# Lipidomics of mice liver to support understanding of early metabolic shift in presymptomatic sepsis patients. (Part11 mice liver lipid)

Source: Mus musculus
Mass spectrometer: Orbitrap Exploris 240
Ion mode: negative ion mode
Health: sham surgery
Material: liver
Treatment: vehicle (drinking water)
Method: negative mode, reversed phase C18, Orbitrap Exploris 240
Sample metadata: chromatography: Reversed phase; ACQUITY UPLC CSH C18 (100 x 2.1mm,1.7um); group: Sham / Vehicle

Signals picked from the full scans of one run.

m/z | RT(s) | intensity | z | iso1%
891.009 | 333 | 2.4e5 | 1 | 64
671.099 | 333 | 2.4e5 | 1 | 58
876.037 | 333 | 2.2e5 | 1 | 60
904.114 | 333 | 2.1e5 | - | -
203.074 | 333 | 1.9e5 | - | -
736.492 | 336 | 5.4e5 | 1 | 53
1023.180 | 336 | 1.5e5 | 1 | 74
885.196 | 337 | 2.0e5 | 1 | 82
341.049 | 338 | 4.7e5 | - | -
219.845 | 338 | 3.2e5 | - | -
1018.021 | 338 | 2.8e5 | 1 | 67
215.868 | 338 | 1.7e5 | - | -
1028.049 | 338 | 7.8e5 | 1 | 84
1038.078 | 338 | 5.0e5 | 1 | 103
299.002 | 339 | 5.2e5 | 1 | 10
1004.519 | 339 | 3.3e5 | 1 | 61
221.842 | 339 | 2.9e5 | - | -
755.133 | 339 | 2.7e5 | 1 | 69
983.051 | 339 | 2.6e5 | - | -
864.531 | 339 | 2.4e5 | 1 | 58
1072.505 | 339 | 2.3e5 | - | -
252.997 | 339 | 1.8e5 | - | -
878.147 | 339 | 1.8e5 | - | -
607.328 | 339 | 1.5e5 | - | -
956.153 | 340 | 1.5e6 | 1 | 89
929.132 | 340 | 1.3e6 | 1 | 82
932.130 | 340 | 8.3e5 | - | -
493.242 | 340 | 7.4e5 | 1 | 28
942.547 | 340 | 7.3e5 | 1 | 53
849.111 | 340 | 6.4e5 | 1 | 81
1055.130 | 340 | 4.7e5 | 1 | 77
1013.492 | 340 | 3.0e5 | 1 | 65
985.049 | 340 | 2.9e5 | 1 | 72
984.052 | 340 | 2.8e5 | - | -
821.114 | 340 | 2.6e5 | 1 | 68
965.157 | 340 | 2.2e5 | 1 | 89
1010.534 | 340 | 2.0e5 | 1 | 69
1028.133 | 340 | 1.9e5 | 1 | 63
228.960 | 340 | 1.9e5 | - | -
1059.113 | 340 | 1.6e5 | 1 | 66
804.478 | 340 | 1.5e5 | - | -
210.950 | 340 | 1.3e6 | - | -
256.955 | 340 | 1.1e6 | - | -
806.101 | 340 | 8.9e5 | 1 | 45
951.521 | 340 | 5.5e5 | 1 | 59
346.018 | 340 | 3.1e5 | 1 | 18
1081.478 | 340 | 2.1e5 | 1 | 55
1019.506 | 340 | 2.0e5 | 1 | 52
1027.135 | 340 | 1.5e5 | - | -
782.497 | 341 | 1.0e6 | 1 | 50
953.133 | 342 | 5.5e5 | - | -
955.129 | 342 | 3.9e5 | - | -
828.479 | 342 | 3.7e5 | 1 | 53
878.032 | 342 | 3.3e5 | 1 | 64
858.070 | 342 | 2.8e5 | - | -
902.113 | 342 | 2.7e5 | - | -
890.450 | 342 | 2.0e5 | 1 | 59
833.518 | 343 | 1.3e6 | 1 | 49
954.502 | 343 | 2.9e5 | 1 | 40
806.138 | 343 | 2.3e5 | 1 | 74
793.136 | 343 | 1.9e5 | - | -
653.089 | 343 | 1.5e5 | 1 | 54
774.529 | 344 | 1.5e6 | 1 | 46
779.115 | 344 | 7.5e5 | 1 | 79
810.507 | 344 | 4.7e5 | 1 | 43
892.531 | 344 | 4.4e5 | 1 | 49
1022.490 | 344 | 1.6e5 | 1 | 49
814.515 | 344 | 1.5e5 | 1 | 45
879.097 | 344 | 1.5e5 | 1 | 63
817.158 | 344 | 1.2e6 | 1 | 74
727.107 | 344 | 5.2e5 | 1 | 65
853.136 | 344 | 4.5e5 | 1 | 71
801.119 | 344 | 4.3e5 | 1 | 71
952.051 | 344 | 2.9e5 | 1 | 67
880.151 | 344 | 2.9e5 | - | -
748.115 | 344 | 2.8e5 | 1 | 60
881.152 | 344 | 2.6e5 | 1 | 78
919.075 | 344 | 2.1e5 | 1 | 93
979.130 | 345 | 6.4e5 | 1 | 87
848.039 | 345 | 5.4e5 | 1 | 69
655.067 | 345 | 4.8e5 | 1 | 53
951.135 | 345 | 2.9e5 | - | -
842.516 | 345 | 1.7e5 | 1 | 47
868.003 | 345 | 1.6e5 | 1 | 69
838.011 | 345 | 4.6e5 | 1 | 62
944.020 | 345 | 2.0e5 | 1 | 71
942.020 | 345 | 1.5e5 | 1 | 86
848.544 | 347 | 8.0e5 | 1 | 55
935.125 | 347 | 5.2e5 | - | -
952.139 | 347 | 5.0e5 | - | -
899.151 | 347 | 3.7e5 | - | -
1059.109 | 348 | 1.9e5 | - | -
983.050 | 349 | 4.0e5 | 1 | 93
1055.130 | 349 | 3.6e5 | 1 | 62
983.126 | 349 | 2.4e5 | 1 | 63
821.116 | 349 | 2.1e5 | 1 | 73
956.151 | 349 | 1.4e6 | 1 | 75
849.112 | 349 | 6.2e5 | 1 | 79
936.124 | 349 | 3.6e5 | 1 | 54
877.150 | 349 | 3.3e5 | - | -
